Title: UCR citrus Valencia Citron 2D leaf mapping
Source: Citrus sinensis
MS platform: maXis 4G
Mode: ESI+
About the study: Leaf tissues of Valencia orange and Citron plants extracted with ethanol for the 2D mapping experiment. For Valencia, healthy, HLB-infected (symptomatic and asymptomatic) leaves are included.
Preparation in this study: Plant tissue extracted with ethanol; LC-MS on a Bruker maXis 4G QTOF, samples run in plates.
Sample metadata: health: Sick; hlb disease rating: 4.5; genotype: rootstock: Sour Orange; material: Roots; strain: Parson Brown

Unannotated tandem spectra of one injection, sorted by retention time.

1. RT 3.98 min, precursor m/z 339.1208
134.9450 : 3.69
243.1038 : 3.49
278.8998 : 3.49
294.1067 : 3.49
297.0665 : 4.72
319.1008 : 4.10
326.0811 : 3.59
337.0529 : 6.46
337.1035 : 26.15
339.1208 : 100.00

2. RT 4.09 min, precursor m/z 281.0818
90.9759 : 16.16
159.1210 : 16.16
175.9401 : 18.18
211.9570 : 17.68
214.9867 : 13.64
254.0870 : 22.22
260.0739 : 16.16
263.0607 : 13.64
279.1318 : 20.20
281.0795 : 100.00

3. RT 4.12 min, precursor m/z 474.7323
251.0706 : 2.91
281.0638 : 2.52
359.1567 : 2.98
460.2244 : 3.23
460.6518 : 4.14
461.2514 : 4.08
465.7270 : 6.15
467.7334 : 5.05
472.1520 : 3.49
474.7317 : 100.00

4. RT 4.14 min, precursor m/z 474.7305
199.0760 : 3.63
248.1081 : 4.92
407.7079 : 3.35
411.2021 : 3.70
425.1243 : 4.14
459.7336 : 7.41
465.7270 : 7.63
466.2216 : 6.98
473.2086 : 4.42
474.7314 : 100.00

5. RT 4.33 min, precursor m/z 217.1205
121.1055 : 11.74
152.0296 : 16.66
152.0554 : 12.50
184.0316 : 20.08
193.0608 : 25.00
203.0583 : 19.70
204.1509 : 16.66
213.0527 : 11.36
215.0799 : 14.01
217.1182 : 100.00

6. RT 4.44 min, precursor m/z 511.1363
175.0379 : 5.10
243.1054 : 6.05
251.0690 : 17.57
252.0742 : 6.32
277.1276 : 3.55
281.0811 : 7.79
286.1139 : 8.83
509.1584 : 4.06
509.2122 : 5.10
511.1360 : 100.00

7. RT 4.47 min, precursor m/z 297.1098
163.1091 : 9.30
187.0674 : 7.89
250.9410 : 12.67
260.8394 : 7.89
266.0558 : 10.71
274.2695 : 9.30
288.2227 : 11.55
295.1039 : 8.45
295.1883 : 9.01
297.1079 : 100.00

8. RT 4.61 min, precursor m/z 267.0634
115.0390 : 13.67
131.0748 : 13.24
134.0553 : 14.10
213.9438 : 14.10
219.1190 : 11.96
223.0886 : 12.82
255.1171 : 11.96
259.0891 : 11.11
263.0957 : 16.66
267.0600 : 100.00

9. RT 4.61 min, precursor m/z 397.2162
129.0683 : 9.91
155.0879 : 20.91
157.0645 : 10.04
173.0958 : 28.76
197.1008 : 14.31
199.1113 : 13.48
265.1551 : 8.94
303.1388 : 100.00
304.1408 : 19.53
397.2175 : 14.99

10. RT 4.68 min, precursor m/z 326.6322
197.0990 : 28.27
227.0657 : 32.84
241.0534 : 27.78
255.0742 : 29.81
271.0977 : 29.30
278.1113 : 25.76
281.0807 : 31.81
285.1126 : 25.76
297.1076 : 25.24
315.1262 : 100.00

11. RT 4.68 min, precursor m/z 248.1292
115.0534 : 25.88
133.0522 : 24.83
143.0500 : 26.93
148.0401 : 30.08
183.0753 : 23.78
190.0991 : 27.61
216.1050 : 31.47
230.0898 : 26.93
236.0805 : 21.33
248.1304 : 100.00

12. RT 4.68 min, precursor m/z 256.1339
105.0335 : 75.83
106.0384 : 21.13
135.0816 : 81.49
189.0547 : 25.29
201.0579 : 24.90
205.0487 : 60.01
227.0712 : 48.68
229.0486 : 47.92
234.9357 : 22.64
256.1312 : 100.00

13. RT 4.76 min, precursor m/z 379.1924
95.0083 : 12.90
159.0085 : 100.00
161.0066 : 11.46
229.0984 : 6.21
263.0896 : 7.48
272.1211 : 5.89
277.1796 : 16.25
377.2368 : 12.26
377.6555 : 7.80
379.1894 : 51.61

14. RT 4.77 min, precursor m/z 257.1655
83.0489 : 21.19
132.0792 : 11.27
144.0817 : 100.00
175.1253 : 67.24
176.1245 : 5.80
205.0507 : 7.14
217.0513 : 7.91
229.0501 : 9.97
252.9534 : 5.37
257.1647 : 97.31

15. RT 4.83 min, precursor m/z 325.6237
201.0905 : 30.49
213.0993 : 32.62
239.0718 : 45.39
254.0666 : 38.31
265.1169 : 34.03
282.0970 : 32.62
285.1083 : 41.14
297.1178 : 100.00
302.0929 : 78.71
303.1234 : 39.01

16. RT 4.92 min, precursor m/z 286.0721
214.0501 : 3.41
215.0560 : 9.95
225.0754 : 3.27
243.0534 : 4.90
253.0737 : 3.08
256.0645 : 7.21
258.0751 : 9.32
271.0864 : 3.08
273.0587 : 3.08
286.0712 : 100.00

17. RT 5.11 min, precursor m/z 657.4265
291.1477 : 5.37
394.1310 : 6.02
532.9801 : 5.58
565.4432 : 5.05
607.3937 : 27.27
608.3990 : 14.93
625.4012 : 20.95
626.4075 : 6.12
639.4262 : 27.17
657.4302 : 100.00

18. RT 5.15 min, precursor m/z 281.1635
190.0454 : 3.94
200.1545 : 4.24
241.0461 : 4.39
243.0965 : 6.37
256.9268 : 9.09
258.0694 : 4.54
270.9219 : 4.54
272.1107 : 4.85
279.1005 : 4.85
281.1628 : 100.00

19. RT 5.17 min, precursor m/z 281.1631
181.1425 : 1.19
189.0527 : 1.06
201.0511 : 1.10
217.1595 : 1.61
225.0613 : 1.14
260.0517 : 1.40
268.0915 : 1.99
276.9026 : 1.82
277.0573 : 1.44
281.1628 : 100.00

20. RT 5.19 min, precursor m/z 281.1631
105.0296 : 1.57
120.0455 : 1.92
123.1186 : 3.09
203.1612 : 1.63
213.0544 : 3.79
250.0845 : 2.45
258.9417 : 1.75
263.0517 : 1.52
265.0436 : 1.75
281.1638 : 100.00

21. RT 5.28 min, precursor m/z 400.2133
161.0947 : 13.53
175.0365 : 11.63
243.0999 : 48.73
255.0982 : 31.45
349.0587 : 14.78
355.1525 : 14.15
373.0979 : 23.58
398.1160 : 13.21
398.2130 : 12.89
400.2134 : 100.00

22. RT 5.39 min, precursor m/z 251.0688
251.0690 : 100.00

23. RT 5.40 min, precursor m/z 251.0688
251.0689 : 100.00
251.1429 : 0.59

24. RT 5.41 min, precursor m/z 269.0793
165.0733 : 13.99
185.0644 : 20.98
213.0542 : 37.45
229.0882 : 100.00
250.0745 : 22.63
251.0706 : 96.73
252.0737 : 38.67
266.0726 : 55.96
266.2440 : 22.22
267.0652 : 18.93

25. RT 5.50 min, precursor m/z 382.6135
229.0862 : 21.07
248.0603 : 7.69
257.0668 : 27.15
266.0716 : 68.02
275.0772 : 33.89
303.0536 : 19.52
362.1002 : 17.27
371.1065 : 100.00
372.1115 : 8.69
380.1095 : 33.50

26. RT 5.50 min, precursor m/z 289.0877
161.0372 : 8.92
211.0761 : 7.12
229.0871 : 29.30
251.0719 : 15.73
257.0678 : 24.90
266.0716 : 100.00
267.0753 : 6.06
275.0763 : 98.54
276.0797 : 11.17
285.0418 : 5.62

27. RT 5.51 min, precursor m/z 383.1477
257.0673 : 5.55
266.0718 : 11.33
275.0764 : 8.40
285.0447 : 2.80
303.0533 : 3.97
362.1016 : 3.01
371.1051 : 14.16
372.1104 : 3.76
380.1080 : 8.37
383.1472 : 100.00

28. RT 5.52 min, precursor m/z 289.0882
175.0393 : 11.80
211.0782 : 6.71
229.0854 : 18.57
230.0872 : 6.07
251.0709 : 16.30
257.0686 : 19.80
266.0722 : 59.47
269.0810 : 8.50
275.0762 : 100.00
276.0824 : 7.85

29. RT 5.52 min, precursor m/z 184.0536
97.9686 : 10.45
108.9634 : 9.95
128.0610 : 10.70
159.9706 : 15.92
160.9717 : 12.94
161.0370 : 73.88
170.0416 : 100.00
179.0473 : 43.53
182.0502 : 33.08
184.0542 : 24.13

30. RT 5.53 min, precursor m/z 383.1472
229.0817 : 2.47
257.0644 : 4.68
266.0692 : 10.25
275.0756 : 7.61
303.0546 : 5.07
321.0631 : 2.47
371.1034 : 17.24
372.1049 : 4.12
380.1089 : 4.10
383.1469 : 100.00

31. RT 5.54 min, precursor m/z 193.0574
144.0153 : 9.23
152.0304 : 20.58
161.0368 : 30.35
164.1180 : 9.23
170.0411 : 100.00
179.0456 : 23.74
181.0254 : 10.29
184.0388 : 12.14
185.0592 : 9.23
193.0568 : 79.93

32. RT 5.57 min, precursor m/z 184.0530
143.0259 : 26.56
155.0377 : 22.91
156.0456 : 31.76
159.9735 : 34.38
161.0357 : 81.79
170.0409 : 75.54
173.0519 : 23.44
179.0436 : 100.00
182.0543 : 40.62
184.0548 : 45.31

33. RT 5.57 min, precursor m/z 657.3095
187.0946 : 4.90
227.0882 : 8.46
244.0562 : 2.54
245.1398 : 3.70
267.1268 : 2.31
413.1779 : 18.86
414.1804 : 3.28
453.2028 : 2.73
454.2226 : 3.42
657.3093 : 100.00

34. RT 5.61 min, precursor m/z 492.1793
251.0717 : 12.06
261.1835 : 13.01
264.1000 : 56.74
265.0839 : 26.56
282.1104 : 20.10
373.1778 : 13.23
401.2432 : 17.99
445.2308 : 15.77
489.2276 : 100.00
490.2327 : 31.86

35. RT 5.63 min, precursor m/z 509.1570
229.0919 : 18.21
251.0670 : 53.27
267.0645 : 28.17
268.0638 : 11.47
269.0799 : 15.69
281.0804 : 100.00
282.0793 : 25.29
283.0943 : 37.11
299.0895 : 26.15
509.1571 : 65.77

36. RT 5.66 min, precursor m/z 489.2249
189.0543 : 24.48
229.0866 : 45.58
251.0722 : 20.06
259.0966 : 55.71
261.1826 : 100.00
265.0822 : 17.44
285.1058 : 26.05
470.1641 : 31.76
487.1737 : 19.27
489.2207 : 57.57

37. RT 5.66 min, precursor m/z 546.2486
159.0455 : 16.92
189.0550 : 54.59
203.0740 : 15.58
229.0854 : 28.49
281.1140 : 46.88
282.1189 : 16.61
389.1022 : 11.57
483.1794 : 100.00
484.1732 : 22.71
546.2488 : 25.07

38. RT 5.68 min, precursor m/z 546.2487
189.0558 : 43.87
203.0766 : 30.08
229.0920 : 32.08
281.1171 : 50.10
307.1335 : 17.82
483.1806 : 100.00
484.1891 : 42.09
485.1859 : 12.70
528.1711 : 15.15
546.2532 : 35.86

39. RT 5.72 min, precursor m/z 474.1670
175.0405 : 24.68
201.0568 : 12.76
229.0860 : 100.00
230.0889 : 19.04
243.1004 : 17.15
246.0905 : 93.12
251.0659 : 42.26
266.0683 : 21.55
293.0749 : 12.76
343.1185 : 17.99

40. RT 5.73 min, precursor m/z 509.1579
251.0701 : 40.01
252.0746 : 4.19
259.0979 : 5.17
269.0796 : 14.21
281.0791 : 100.00
282.0818 : 19.84
299.0891 : 29.05
300.0935 : 4.11
322.1080 : 3.38
401.1180 : 7.40

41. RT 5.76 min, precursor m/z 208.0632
153.0692 : 6.43
156.0291 : 8.92
167.0370 : 7.75
176.0463 : 13.45
185.0477 : 100.00
188.9297 : 6.73
194.0520 : 39.62
197.0543 : 18.42
206.0632 : 6.58
208.0641 : 41.53

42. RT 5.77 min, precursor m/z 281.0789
281.0049 : 1.06
281.0786 : 100.00

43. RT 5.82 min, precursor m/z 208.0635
125.0602 : 17.26
142.0753 : 16.25
143.9983 : 21.83
156.0276 : 26.90
185.0476 : 46.19
194.0523 : 63.43
197.0566 : 27.93
199.0629 : 20.30
202.0992 : 25.88
208.0630 : 100.00

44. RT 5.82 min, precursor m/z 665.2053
259.0982 : 11.66
281.0597 : 8.96
305.0870 : 41.24
416.1223 : 100.00
417.1256 : 9.88
425.1268 : 39.62
426.1302 : 7.80
536.1622 : 81.84
536.6631 : 64.31
537.1603 : 24.33

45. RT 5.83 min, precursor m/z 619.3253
259.1677 : 6.77
281.0790 : 10.83
299.0892 : 3.96
361.2364 : 100.00
362.2383 : 23.62
363.2422 : 3.11
379.2537 : 2.36

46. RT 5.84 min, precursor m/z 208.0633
84.9588 : 16.53
135.0260 : 19.95
143.9976 : 12.54
161.0196 : 9.69
162.0137 : 12.54
176.0412 : 21.08
185.0500 : 65.82
194.0509 : 45.29
199.0578 : 13.96
208.0625 : 100.00

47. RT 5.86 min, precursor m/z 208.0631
106.8483 : 39.36
166.0701 : 27.05
171.0772 : 42.63
177.0503 : 29.52
185.0466 : 96.73
194.0536 : 100.00
195.1012 : 40.16
197.0541 : 26.22
203.0953 : 23.77
208.0609 : 69.68

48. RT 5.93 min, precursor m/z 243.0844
131.0475 : 70.19
147.0394 : 35.10
155.0936 : 28.71
175.0399 : 100.00
177.0552 : 37.23
189.0527 : 76.60
201.0485 : 29.26
214.0702 : 28.71
217.0914 : 25.53
227.0676 : 44.68

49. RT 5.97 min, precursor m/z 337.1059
129.0542 : 7.21
159.1011 : 9.61
201.1663 : 15.38
288.1706 : 8.17
293.0811 : 7.45
305.0897 : 9.38
307.0877 : 9.86
313.0121 : 7.69
325.0974 : 10.58
337.1049 : 100.00

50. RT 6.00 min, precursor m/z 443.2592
155.0852 : 6.99
172.0885 : 16.88
187.1122 : 100.00
188.1127 : 16.88
198.1061 : 9.46
213.1279 : 52.44
243.1406 : 7.16
331.1696 : 22.94
349.1815 : 19.26
443.2557 : 13.46

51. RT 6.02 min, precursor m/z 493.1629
189.0573 : 5.10
213.1292 : 4.55
251.0686 : 11.21
264.0690 : 3.25
265.0841 : 100.00
266.0864 : 13.81
269.0821 : 5.20
273.0807 : 4.09
280.0889 : 3.57
385.1200 : 5.13

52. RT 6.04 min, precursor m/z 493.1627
251.0674 : 10.85
262.0763 : 11.38
265.0837 : 100.00
266.0862 : 12.90
280.0878 : 14.06
332.1195 : 4.82
376.1171 : 7.38
384.1382 : 9.48
385.1353 : 5.61
392.1309 : 4.91

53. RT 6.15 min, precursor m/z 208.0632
115.1172 : 8.70
167.0353 : 35.62
175.0228 : 11.13
176.0417 : 100.00
181.0683 : 8.10
185.0481 : 64.79
194.0538 : 22.67
198.0686 : 15.19
200.0491 : 8.10
201.0514 : 9.92

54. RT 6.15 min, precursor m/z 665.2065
259.0969 : 36.18
287.0788 : 30.71
296.0809 : 42.33
333.0677 : 22.09
407.1201 : 19.46
416.1255 : 43.92
425.1258 : 31.42
536.1596 : 100.00
536.6575 : 40.06
537.1629 : 25.88

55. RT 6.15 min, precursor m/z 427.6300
175.0385 : 49.54
183.0835 : 27.27
189.0564 : 33.54
241.0820 : 24.77
259.0965 : 42.80
287.0771 : 54.05
296.0845 : 97.80
305.0851 : 32.76
379.0705 : 43.41
416.1204 : 100.00

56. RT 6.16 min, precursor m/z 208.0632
125.9868 : 13.09
143.9964 : 20.50
158.0311 : 13.57
167.0394 : 13.83
176.0407 : 100.00
184.9659 : 17.04
185.0498 : 62.21
194.0563 : 12.10
197.0548 : 13.57
208.0607 : 77.29

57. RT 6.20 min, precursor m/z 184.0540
134.9780 : 22.97
141.9520 : 19.59
143.0253 : 31.08
152.0299 : 24.33
152.0638 : 18.92
161.0356 : 100.00
170.0393 : 97.31
172.9730 : 25.68
179.0480 : 43.24
182.0527 : 47.97

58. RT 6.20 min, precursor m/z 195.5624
135.0427 : 23.47
152.0309 : 16.66
161.0386 : 100.00
162.9959 : 11.90
170.0438 : 89.45
173.0400 : 16.32
174.9770 : 13.27
179.0469 : 69.73
182.0502 : 68.36
193.0590 : 41.16

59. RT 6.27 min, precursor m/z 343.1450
91.0534 : 5.97
105.0332 : 64.79
119.0503 : 36.91
120.0530 : 6.87
221.1080 : 36.50
222.0918 : 100.00
223.0919 : 7.37
224.1085 : 77.25
274.0767 : 7.45
343.1454 : 32.57

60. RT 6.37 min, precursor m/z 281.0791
117.0811 : 8.41
169.0532 : 11.71
178.0932 : 9.91
186.0627 : 15.32
200.9467 : 9.61
218.0730 : 10.21
240.8561 : 9.91
249.0739 : 11.41
267.0915 : 12.92
281.0764 : 100.00
